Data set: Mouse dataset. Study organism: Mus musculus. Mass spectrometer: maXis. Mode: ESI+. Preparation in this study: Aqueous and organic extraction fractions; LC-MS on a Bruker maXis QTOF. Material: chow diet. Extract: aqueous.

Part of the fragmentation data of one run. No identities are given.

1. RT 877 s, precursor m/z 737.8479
strong (>30%): 351.2273 371.2349 380.2452 380.7495 409.2658 409.7744 437.2883 438.2831 447.2803 467.3074 496.3295 525.3509 612.4197 696.2185 721.4758 721.7278 735.4920 736.2354

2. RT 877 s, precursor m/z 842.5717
strong (>30%): 842.5767
medium (5-30%): 379.7527 380.2423 497.3303 520.6774 526.3383 662.4442 679.4352 725.7195 736.6981 745.1914 759.5435 778.8517 789.2151 793.8641 798.8179 822.9031 839.2912

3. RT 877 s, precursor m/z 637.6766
strong (>30%): 637.6749
medium (5-30%): 118.0977 175.0749 302.7499 425.7703 466.7643 496.3227 496.8333 507.3174 569.3628 580.5535 583.1554 625.6879 633.9139 634.4224 634.6713 634.8112 634.9617

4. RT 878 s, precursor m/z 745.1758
strong (>30%): 745.1764
weak (<5%): 233.1731 389.2522 438.7921 447.2920 467.3089 487.3103 496.3316 525.3522 554.3730 555.3718 612.3933 679.4595 725.4903 725.8261 726.1664 726.4896 743.4902

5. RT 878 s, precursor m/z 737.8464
strong (>30%): 233.1762 409.2653 409.7681 438.2902 438.7809 447.2877 467.3078 467.8082 496.3376 496.8303 553.3489 554.3737 612.4117 696.2188 696.4566 735.4976 736.1705 736.2394

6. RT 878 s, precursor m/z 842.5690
strong (>30%): 842.5703
medium (5-30%): 496.3430 517.8470 554.8578 699.9594 710.4767 710.7792 733.2282 744.8509 767.1757 782.0592 783.8245 788.8430 789.1984 798.7835 822.8696 827.1555
weak (<5%): 747.2470

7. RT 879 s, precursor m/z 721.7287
strong (>30%): 467.3075 721.7324
medium (5-30%): 117.0900 313.2009 351.7327 371.2341 380.2367 380.7468 409.2679 438.2855 438.7880 445.2809 447.2858 496.8235 503.3213 505.3350 554.8776 718.7212

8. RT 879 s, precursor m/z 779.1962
strong (>30%): 779.1979
medium (5-30%): 175.1301 186.1237 431.2825 725.4948 725.8328 726.1553 726.4969 755.8456 759.5141 759.8431 760.1916 774.8616 775.8585 777.0203
weak (<5%): 497.3077 732.4597 733.7834

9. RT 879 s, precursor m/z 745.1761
strong (>30%): 745.1760
weak (<5%): 175.1322 351.2246 380.2418 409.2660 438.2877 467.3105 496.3348 525.3510 554.3738 563.3725 583.3905 621.4167 725.4892 725.8294 726.1646 737.5023 743.4937

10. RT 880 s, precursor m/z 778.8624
strong (>30%): 778.8625
medium (5-30%): 439.2833 496.3295 525.3540 725.4902 725.8207 726.1626 736.2228 759.5145 759.8490 760.1836 774.8710 775.1979 775.5264 776.0072 776.2874 776.7763 777.0172

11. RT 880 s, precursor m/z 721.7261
strong (>30%): 721.7274
medium (5-30%): 371.2452 380.2395 380.7460 389.2490 409.2657 438.2810 467.3104 467.8019 496.3266 554.8752 563.3725 663.0117 679.4600 707.2269 717.9656 718.4764 718.9661

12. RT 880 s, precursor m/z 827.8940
strong (>30%): 827.8931
medium (5-30%): 186.1194 417.2779 518.8298 640.5696 670.6900 732.9991 743.7468 759.5055 774.1940 774.5248 774.8619 775.2031 808.5609 808.8908 809.2170 823.8834 823.8966

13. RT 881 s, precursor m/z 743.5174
strong (>30%): 409.2643 525.3419 679.4634 740.1678 740.5014 740.8399
medium (5-30%): 175.1287 351.2277 380.2483 438.2896 467.3036 496.3318 516.3415 699.7311 725.4854 737.4909 741.1738 741.5024

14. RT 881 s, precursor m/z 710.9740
strong (>30%): 710.9738
medium (5-30%): 466.2910 480.7816 607.8890 643.5258 644.5391 667.5450 670.4431 696.2176 696.4640 707.1645 707.2761 707.4585 707.7218 707.9665 708.2229 708.4820 708.8489

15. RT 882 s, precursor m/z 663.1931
strong (>30%): 663.1912
medium (5-30%): 380.2583 380.7264 396.9256 447.2965 467.3052 525.8486 554.3516 566.0287 576.9858 599.0740 612.9290 618.2323 648.6787 659.6884 659.9305 660.1954 660.4515

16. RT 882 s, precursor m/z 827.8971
strong (>30%): 827.8949
medium (5-30%): 511.8365 744.8527 774.5189
weak (<5%): 108.0846 291.8445 351.7253 372.2579 424.7520 453.8136 496.3298 511.3400 710.9489 745.5504 757.5153 769.2662 808.2228 824.5784

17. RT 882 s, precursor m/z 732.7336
strong (>30%): 732.7364
medium (5-30%): 137.1063 373.2322 438.8374 445.2814 491.3078 505.3438 600.3753 621.4173 674.2051 679.4542 710.7225 718.4758 729.2354 729.4627 729.7236 729.8422 730.8192

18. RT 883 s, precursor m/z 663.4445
strong (>30%): 663.4470
medium (5-30%): 328.7047 337.2133 378.2298 441.2799 449.9766 469.9599 504.3360 561.3652 583.4016 649.1984 659.1749 659.6999 659.9348 660.0590 660.3248 661.1817 661.4438

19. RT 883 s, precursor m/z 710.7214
strong (>30%): 710.7238
medium (5-30%): 467.3102 522.3727 525.3423 643.5180 674.2006 679.4366 696.2094 696.7050 706.6573 706.8194 706.9832 707.2249 707.4696 707.7182 707.8429 707.9905 708.4698

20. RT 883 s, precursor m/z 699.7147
strong (>30%): 696.4644 699.7163
medium (5-30%): 461.3129 466.3083 504.8278 519.3259 546.6656 621.4235 648.4524 684.9681 685.4365 692.5025 693.9383 696.2230 696.7130 696.7859 696.8931 697.2214

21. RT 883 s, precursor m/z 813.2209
strong (>30%): 793.8726 813.2213
medium (5-30%): 453.2755 467.3079 627.4112 759.5050 759.8521 760.1780 760.5151 769.0126 769.5077 789.2220 793.5353 794.2095 794.5455 809.2156 809.5665 810.5470

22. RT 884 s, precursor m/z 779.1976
strong (>30%): 779.1974
weak (<5%): 374.2212 409.2629 430.2745 431.3042 489.2995 547.8513 576.8821 725.4767 725.8365 726.1620 736.2357 736.4772 736.5042 759.5183 759.8482 760.1884 775.2028

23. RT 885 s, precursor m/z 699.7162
strong (>30%): 699.7132
medium (5-30%): 175.1317 365.1030 373.2378 524.9910 674.1845 679.9431 684.4603 684.9526 685.1943 685.4661 685.7010 695.9590 696.2115 696.4646 696.7161 696.8010 697.2256

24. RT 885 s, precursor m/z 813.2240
strong (>30%): 813.2214
medium (5-30%): 652.4266 759.5120 759.8400 760.1569 760.5161 760.8542 769.0205 769.2354 769.7641 773.0161 793.4824 793.5554 793.8728 794.5358 808.8533 809.2267 809.8951

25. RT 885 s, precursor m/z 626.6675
strong (>30%): 626.6722
medium (5-30%): 294.1645 323.8657 328.2284 371.7397 380.2373 504.3046 526.3508 560.0219 561.0289 605.4332 619.8913 623.0351 623.1759 623.3995 623.6530 624.0317 624.1501

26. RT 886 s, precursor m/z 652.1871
strong (>30%): 652.1915
medium (5-30%): 108.0848 371.2491 387.0674 400.2517 410.2485 417.2633 497.3614 540.8362 623.1716 624.1010 637.4299 644.5463 648.6825 648.8381 648.9357 649.1711 649.4331

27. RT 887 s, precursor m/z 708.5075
strong (>30%): 186.1198 495.2652 496.2721 551.3296 552.3405 607.3879 609.4039 663.4448 664.4481 706.1515 706.4827 706.8198 706.9602
medium (5-30%): 405.2363 438.7795 688.7127 688.9653 706.7105

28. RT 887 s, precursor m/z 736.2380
strong (>30%): 380.2432 389.2494 409.2711 438.2855 467.3081 525.3471 732.9908 736.2383
medium (5-30%): 117.0898 215.1461 429.2837 439.2867 496.3289 525.3537 661.4752 732.4780 732.7392 733.2396

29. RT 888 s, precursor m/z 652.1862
strong (>30%): 652.1857
medium (5-30%): 108.1014 373.2114 444.9547 557.9901 623.3835 637.6581 648.6907 648.9476 649.0413 649.1818 649.4329 649.6802
weak (<5%): 157.1015 186.1308 249.1177 330.1970 431.7805

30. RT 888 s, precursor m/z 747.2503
strong (>30%): 744.8428 745.1774 745.5117
medium (5-30%): 747.2483
weak (<5%): 725.4831
